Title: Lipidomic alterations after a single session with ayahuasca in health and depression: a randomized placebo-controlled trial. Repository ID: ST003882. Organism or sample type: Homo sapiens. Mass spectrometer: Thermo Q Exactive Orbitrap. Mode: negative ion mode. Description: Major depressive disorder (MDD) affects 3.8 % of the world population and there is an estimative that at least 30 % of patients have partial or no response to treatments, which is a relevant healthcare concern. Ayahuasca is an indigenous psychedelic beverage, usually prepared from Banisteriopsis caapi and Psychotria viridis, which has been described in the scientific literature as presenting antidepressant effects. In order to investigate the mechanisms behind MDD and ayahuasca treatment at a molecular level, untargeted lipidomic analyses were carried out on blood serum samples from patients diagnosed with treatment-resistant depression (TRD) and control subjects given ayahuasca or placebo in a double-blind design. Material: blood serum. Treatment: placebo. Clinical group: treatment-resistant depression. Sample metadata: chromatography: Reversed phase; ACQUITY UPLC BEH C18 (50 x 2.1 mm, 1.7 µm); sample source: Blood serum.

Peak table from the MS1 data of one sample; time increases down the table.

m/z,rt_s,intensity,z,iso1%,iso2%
192.959,45,3.8e5,-,-,-
236.856,45,3.6e5,-,-,-
170.833,45,3.5e5,-,-,-
292.818,45,3.4e5,-,-,-
132.954,45,3.4e5,-,-,-
115.004,45,3.3e5,-,-,-
601.323,45,3.3e5,-,-,-
196.966,45,3.2e5,-,-,-
169.834,45,3.1e5,-,-,-
207.012,45,2.9e5,-,-,-
174.937,45,2.6e5,-,-,-
140.006,45,2.5e5,-,-,-
178.898,45,2.5e5,-,-,-
659.376,45,2.4e5,-,-,-
242.103,45,2.4e5,-,-,-
259.119,45,2.3e5,-,-,-
219.087,45,2.2e5,-,-,-
243.087,45,2.1e5,-,-,-
258.904,45,2.1e5,-,-,-
244.950,45,2.0e5,-,-,-
203.092,45,2.0e5,-,-,-
157.051,45,2.0e5,-,-,-
273.135,45,1.9e5,-,-,-
244.966,45,1.7e5,-,-,-
239.002,45,1.6e5,-,-,-
717.113,45,1.6e5,-,-,-
229.145,45,1.5e5,-,-,-
213.113,45,1.4e5,-,-,-
132.868,46,4.4e5,-,-,-
201.113,46,4.3e5,-,-,-
131.035,46,4.2e5,-,-,-
133.992,46,4.1e5,-,-,-
260.873,46,4.0e5,-,-,-
165.005,46,3.9e5,-,-,-
355.035,46,3.9e5,-,-,-
294.815,46,3.7e5,-,-,-
307.035,46,3.6e5,-,-,-
245.103,46,3.5e5,-,-,-
425.053,46,3.5e5,-,-,-
255.088,46,3.2e5,-,-,-
173.045,46,2.9e5,-,-,-
586.817,46,2.8e5,-,-,-
188.035,46,2.7e5,-,-,-
318.832,46,2.6e5,-,-,-
593.130,46,2.6e5,-,-,-
238.892,46,2.6e5,-,-,-
243.160,46,2.5e5,-,-,-
712.975,46,2.2e5,-,-,-
202.997,46,2.2e5,-,-,-
107.050,46,2.1e5,-,-,-
136.892,46,2.0e5,-,-,-
212.936,46,1.7e5,-,-,-
684.943,46,1.5e5,-,-,-
257.103,46,1.5e5,-,-,-
257.140,46,1.4e5,-,-,-
427.050,46,1.3e5,-,-,-
177.041,46,1.1e5,-,-,-
118.041,46,1.1e5,-,-,-
171.066,47,5.1e5,-,-,-
161.022,47,4.9e5,-,-,-
178.051,47,4.6e5,-,-,-
134.865,47,3.9e5,-,-,-
143.035,47,3.7e5,-,-,-
310.004,47,3.6e5,-,-,-
215.092,47,3.5e5,-,-,-
188.006,47,3.0e5,-,-,-
181.051,47,2.7e5,-,-,-
256.920,47,2.7e5,-,-,-
161.045,47,2.6e5,-,-,-
226.018,47,2.3e5,-,-,-
227.093,47,2.3e5,-,-,-
239.092,47,2.3e5,-,-,-
201.077,47,1.9e5,-,-,-
229.108,47,1.9e5,-,-,-
259.028,47,1.7e5,-,-,-
175.061,47,1.5e5,-,-,-
270.799,47,1.3e5,-,-,-
153.020,47,8.7e4,-,-,-
290.906,48,5.1e5,-,-,-
444.864,48,2.7e5,-,-,-
315.145,48,2.6e5,-,-,-
424.856,48,2.6e5,-,-,-
217.108,48,1.8e5,-,-,-
231.087,48,1.6e5,-,-,-
213.077,48,1.4e5,-,-,-
234.928,48,1.3e5,-,-,-
328.959,48,5.2e5,-,-,-
282.948,48,3.5e5,-,-,-
348.876,48,3.4e5,-,-,-
117.019,48,2.8e5,-,-,-
385.867,48,2.3e5,-,-,-
267.124,48,1.8e5,-,-,-
191.108,48,9.5e4,-,-,-
121.944,49,4.7e5,-,-,-
135.045,49,2.9e5,-,-,-
330.956,49,2.4e5,-,-,-
141.061,49,2.1e5,-,-,-
137.036,49,1.6e5,-,-,-
142.910,49,1.4e5,-,-,-
213.013,49,1.1e5,-,-,-
364.951,49,9.7e4,-,-,-
387.865,50,4.0e5,-,-,-
141.012,50,3.9e5,-,-,-
131.071,50,2.3e5,-,-,-
172.098,50,2.2e5,-,-,-
117.056,51,2.9e5,-,-,-
159.103,51,2.1e5,-,-,-
173.118,51,2.0e5,-,-,-
594.324,51,9.8e4,-,-,-
175.097,51,9.6e4,-,-,-
613.331,51,8.7e4,-,-,-
141.007,51,8.3e4,-,-,-
214.833,51,8.0e4,-,-,-
209.969,51,3.2e5,-,-,-
149.061,51,2.2e5,-,-,-
287.150,51,2.2e5,-,-,-
144.028,51,1.9e5,-,-,-
125.900,51,1.8e5,-,-,-
146.046,51,1.7e5,-,-,-
233.978,51,1.3e5,-,-,-
114.936,51,1.2e5,-,-,-
467.313,51,1.0e5,-,-,-
345.016,51,8.9e4,-,-,-
246.994,52,1.1e5,-,-,-
297.008,52,1.1e5,-,-,-
146.972,52,1.1e5,-,-,-
185.129,52,9.2e4,-,-,-
163.076,52,9.1e4,-,-,-
172.106,52,8.5e4,-,-,-
225.113,52,8.4e4,-,-,-
311.140,53,2.6e5,1,26,-
140.972,53,2.1e5,-,-,-
241.145,53,1.2e5,-,-,-
228.160,53,9.8e4,-,-,-
337.965,53,8.9e4,-,-,-
141.026,53,8.1e4,-,-,-
146.983,54,2.9e5,-,-,-
262.990,54,2.5e5,-,-,-
103.040,54,1.7e5,-,-,-
145.087,54,1.2e5,-,-,-
147.963,54,1.2e5,-,-,-
259.095,54,8.5e4,-,-,-
141.011,54,5.1e5,-,-,-
215.129,54,2.0e5,-,-,-
309.171,54,2.0e5,-,-,-
199.134,54,1.8e5,-,-,-
478.934,54,1.8e5,-,-,-
201.038,54,1.7e5,-,-,-
498.930,54,1.4e5,-,-,-
227.165,54,1.4e5,-,-,-
500.916,54,1.2e5,-,-,-
440.949,54,1.2e5,-,-,-
340.967,54,7.9e4,-,-,-
151.026,55,5.0e5,-,-,-
375.179,55,3.4e5,-,-,-
236.105,55,3.0e5,-,-,-
195.139,55,2.5e5,-,-,-
141.062,55,2.2e5,-,-,-
291.008,55,1.8e5,-,-,-
221.155,55,1.7e5,-,-,-
187.134,55,1.6e5,-,-,-
165.092,55,1.5e5,-,-,-
469.029,55,1.3e5,-,-,-
225.150,55,7.9e4,-,-,-
283.192,55,7.7e4,-,-,-
759.466,56,4.1e5,1,47,-
447.134,56,3.0e5,-,-,-
449.150,56,2.6e5,-,-,-
269.131,56,2.4e5,-,-,-
224.023,56,2.2e5,-,-,-
448.307,56,1.2e5,-,-,-
515.286,56,1.1e5,-,-,-
329.233,56,1.0e5,-,-,-
160.062,56,8.8e4,-,-,-
701.412,57,1.3e5,-,-,-
249.150,57,1.2e5,-,-,-
223.082,57,4.4e5,-,-,-
143.035,57,4.2e5,-,-,-
101.024,57,4.1e5,-,-,-
243.062,57,3.1e5,-,-,-
321.080,57,1.5e5,-,-,-
149.045,57,1.3e5,-,-,-
281.036,57,9.9e4,-,-,-
340.125,57,8.9e4,-,-,-
225.062,57,7.7e4,-,-,-
124.007,58,3.6e5,-,-,-
279.039,58,2.7e5,-,-,-
131.035,58,2.7e5,-,-,-
306.058,58,2.6e5,-,-,-
221.067,58,2.4e5,-,-,-
199.038,58,1.9e5,-,-,-
817.580,58,1.9e5,-,-,-
556.857,58,1.2e5,-,-,-
195.087,59,2.1e5,-,-,-
666.060,59,1.9e5,1,40,-
316.924,59,1.5e5,-,-,-
263.018,59,1.4e5,-,-,-
163.061,59,1.4e5,-,-,-
534.820,59,1.1e5,-,-,-
987.602,59,1.1e5,1,79,-
597.255,59,9.5e4,-,-,-
181.072,60,3.6e5,-,-,-
169.123,60,2.1e5,-,-,-
654.808,60,1.1e5,-,-,-
334.993,60,1.0e5,-,-,-
371.170,60,9.5e4,-,-,-
475.854,60,8.6e4,-,-,-
379.156,60,7.9e4,-,-,-
311.223,60,7.8e4,-,-,-
217.048,60,3.4e5,-,-,-
467.192,60,2.6e5,-,-,-
135.031,60,1.7e5,-,-,-
254.907,60,1.0e5,-,-,-
283.119,61,1.7e5,-,-,-
396.876,61,1.2e5,-,-,-
219.045,61,1.1e5,-,-,-
244.067,61,8.0e4,-,-,-
345.155,61,7.8e4,-,-,-
309.174,62,3.2e5,-,-,-
136.017,62,3.0e5,-,-,-
358.945,62,2.5e5,-,-,-
418.967,62,2.1e5,-,-,-
433.208,62,1.5e5,-,-,-
317.161,62,1.1e5,-,-,-
293.946,62,8.7e4,-,-,-
407.171,62,8.3e4,-,-,-
329.161,62,8.2e4,-,-,-
616.823,62,7.8e4,-,-,-
389.182,62,7.7e4,-,-,-
277.108,62,4.6e5,-,-,-
421.187,62,3.5e5,1,25,-
275.026,62,1.9e5,-,-,-
241.181,62,1.3e5,-,-,-
262.070,62,1.1e5,-,-,-
343.140,62,1.0e5,-,-,-
300.912,62,8.5e4,-,-,-
517.205,62,7.8e4,-,-,-
305.161,62,7.8e4,-,-,-
487.306,63,2.1e5,-,-,-
474.854,63,2.1e5,-,-,-
141.063,63,1.8e5,-,-,-
168.030,63,1.4e5,-,-,-
511.349,63,1.0e5,-,-,-
335.183,63,8.5e4,-,-,-
248.104,63,7.7e4,-,-,-
141.012,64,4.4e5,-,-,-
463.303,64,4.2e5,1,24,-
514.324,64,3.3e5,-,-,-
380.033,64,2.5e5,-,-,-
360.130,64,1.3e5,-,-,-
467.286,64,9.0e4,-,-,-
361.187,64,8.4e4,-,-,-
259.155,64,8.1e4,-,-,-
172.950,64,8.0e4,-,-,-
415.197,64,8.0e4,-,-,-
313.130,64,7.8e4,-,-,-
146.025,65,3.9e5,-,-,-
480.188,65,2.0e5,-,-,-
144.028,65,1.7e5,-,-,-
421.224,65,1.6e5,-,-,-
435.861,65,1.1e5,-,-,-
183.139,65,1.1e5,-,-,-
463.197,65,1.0e5,-,-,-
401.218,65,8.7e4,-,-,-
452.072,65,8.1e4,-,-,-
331.176,65,7.7e4,-,-,-
453.169,65,3.0e5,1,27,30
396.146,65,2.0e5,-,-,-
353.200,65,1.8e5,-,-,-
112.052,65,1.3e5,-,-,-
424.198,65,1.3e5,-,-,-
389.076,65,1.0e5,-,-,-
393.172,66,2.1e5,-,-,-
319.034,66,1.0e5,-,-,-
474.908,66,8.9e4,-,-,-
139.023,66,8.7e4,-,-,-
184.098,66,8.6e4,-,-,-
263.013,66,7.9e4,-,-,-
212.090,67,3.9e5,-,-,-
793.381,67,2.6e5,1,54,-
343.235,67,2.3e5,-,-,-
319.191,67,2.3e5,-,-,-
388.270,67,2.1e5,-,-,-
140.972,67,2.0e5,-,-,-
285.086,67,1.8e5,-,-,-
165.041,67,1.2e5,-,-,-
376.891,67,1.1e5,-,-,-
397.226,67,9.1e4,-,-,-
818.586,67,8.4e4,-,-,-
136.936,67,8.3e4,-,-,-
158.061,67,7.7e4,-,-,-
346.209,68,4.0e5,-,-,-
274.972,68,4.0e5,-,-,-
459.283,68,1.8e5,-,-,-
796.355,68,1.4e5,1,56,-
237.950,68,1.1e5,-,-,-
172.966,68,9.8e4,-,-,-
183.033,68,9.7e4,-,-,-
462.257,68,9.3e4,-,-,-
198.075,68,2.4e5,-,-,-
269.212,68,2.3e5,-,-,-
271.228,68,1.5e5,-,-,-
491.229,68,1.2e5,-,-,-
246.075,69,2.0e5,-,-,-
355.122,69,1.6e5,-,-,-
314.034,69,1.4e5,-,-,-
146.973,69,1.3e5,-,-,-
170.043,69,1.2e5,-,-,-
188.046,69,8.8e4,-,-,-
769.336,69,8.4e4,-,-,-
519.223,70,1.9e5,-,-,-
490.288,71,2.6e5,-,-,-
321.220,71,1.7e5,-,-,-
463.270,71,1.5e5,-,-,-
293.212,71,8.2e4,-,-,-
487.314,71,3.7e5,1,33,-
114.056,71,3.2e5,-,-,-
352.949,71,1.3e5,-,-,-
378.157,71,7.7e4,-,-,-
141.012,72,3.7e5,-,-,-
278.001,72,2.8e5,-,-,-
227.065,72,1.5e5,-,-,-
196.059,72,1.3e5,-,-,-
125.900,72,1.2e5,-,-,-
835.392,72,1.1e5,1,68,-
256.920,72,8.8e4,-,-,-
197.155,73,2.7e5,-,-,-
410.162,73,2.0e5,1,25,-
307.993,73,1.9e5,-,-,-
230.039,73,1.9e5,-,-,-
407.187,74,2.4e5,-,-,-
477.249,74,1.0e5,-,-,-
141.011,75,3.8e5,-,-,-
216.004,75,1.8e5,-,-,-
421.142,75,1.4e5,-,-,-
583.346,75,8.7e4,-,-,-
169.000,75,7.7e4,-,-,-
146.973,76,8.5e4,-,-,-
239.096,76,7.8e4,-,-,-
719.344,77,3.8e5,1,52,-
722.319,77,2.6e5,1,48,-
695.299,77,1.5e5,1,32,-
190.895,77,8.7e4,-,-,-
318.037,77,1.3e5,-,-,-
141.062,78,1.7e5,-,-,-
314.873,78,9.1e4,-,-,-
355.978,79,4.2e5,-,-,-
337.206,79,1.4e5,-,-,-
378.058,79,9.7e4,-,-,-
485.283,79,8.7e4,-,-,-
223.170,79,2.0e5,-,-,-
736.138,79,1.3e5,-,-,-
631.392,80,2.6e5,-,-,-
146.972,80,1.1e5,-,-,-
223.029,82,9.6e4,-,-,-
374.920,82,8.0e4,-,-,-
330.902,82,2.1e5,-,-,-
352.938,82,1.1e5,-,-,-
295.228,83,1.2e5,-,-,-
561.152,83,1.1e5,-,-,-
412.905,84,1.7e5,-,-,-
467.313,84,1.2e5,-,-,-
125.900,84,9.3e4,-,-,-
172.950,84,7.8e4,-,-,-
625.164,85,2.9e5,-,-,-
459.203,85,1.3e5,-,-,-
142.975,85,1.3e5,-,-,-
761.355,85,1.2e5,-,-,-
430.861,85,1.1e5,-,-,-
421.203,85,1.0e5,-,-,-
424.178,85,1.2e5,-,-,-
162.940,85,9.2e4,-,-,-
533.276,86,3.0e5,1,42,-
476.193,86,1.1e5,-,-,-
171.020,86,1.0e5,-,-,-
281.174,86,8.3e4,-,-,-
715.450,86,7.8e4,-,-,-
689.177,87,3.2e5,1,34,-
238.994,87,1.9e5,-,-,-
249.186,87,1.2e5,-,-,-
692.151,87,8.2e4,-,-,-
301.129,87,7.9e4,-,-,-
140.972,88,1.7e5,-,-,-
270.935,88,1.5e5,-,-,-
460.203,88,1.2e5,-,-,-
193.087,88,7.9e4,-,-,-
300.010,88,7.8e4,-,-,-
397.205,88,4.9e5,1,30,-
125.900,88,1.1e5,-,-,-
753.189,89,2.9e5,1,28,-
433.182,89,8.9e4,-,-,-
451.170,90,1.2e5,-,-,-
395.190,90,1.1e5,-,-,-
756.164,90,9.6e4,-,-,-
408.879,90,9.3e4,-,-,-
442.265,90,9.0e4,-,-,-
141.012,91,3.4e5,-,-,-
576.314,91,1.5e5,-,-,-
559.324,91,1.5e5,-,-,-
146.972,91,1.0e5,-,-,-
